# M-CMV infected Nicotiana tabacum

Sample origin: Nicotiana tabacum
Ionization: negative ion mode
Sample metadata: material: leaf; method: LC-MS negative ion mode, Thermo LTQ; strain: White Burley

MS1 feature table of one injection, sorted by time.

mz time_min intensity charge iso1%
492.4 2.94 9.8e2 - -
343.3 2.94 9.1e2 - -
536.2 2.94 9.0e2 1 41
293.1 2.95 2.9e3 - -
607.5 2.95 2.7e3 - -
857.1 2.95 2.4e3 - -
640.1 2.95 2.2e3 - -
359.5 2.95 2.1e3 1 30
820.2 2.95 1.7e3 - -
216.1 2.95 1.6e3 - -
726.3 2.95 1.4e3 - -
286.1 2.95 1.3e3 - -
361.4 2.95 1.1e3 - -
307.2 2.95 1.0e3 - -
566.5 2.95 9.4e2 - -
491.4 2.95 9.1e2 - -
496.1 2.95 8.5e2 - -
748.3 2.95 8.2e2 - -
642.3 2.95 8.1e2 - -
313.2 2.96 2.2e3 - -
347.2 2.96 1.6e3 - -
602.2 2.96 1.2e3 - -
322.1 2.96 1.2e3 - -
323.2 2.96 7.9e2 - -
350.8 2.96 5.2e3 - -
402.2 2.96 4.1e3 - -
601.1 2.96 9.7e2 - -
740.2 2.96 9.0e2 - -
724.4 2.97 3.0e3 - -
375.4 2.97 1.5e3 - -
533.4 2.97 1.4e3 - -
316.3 2.97 8.9e2 - -
763.3 2.97 8.5e2 - -
551.3 2.97 8.4e2 - -
414.4 2.98 2.9e3 - -
565.3 2.98 1.1e3 - -
272.2 2.98 7.8e2 - -
855.4 2.99 2.8e3 1 53
427.2 2.99 2.6e3 1 31
519.3 2.99 2.1e3 1 31
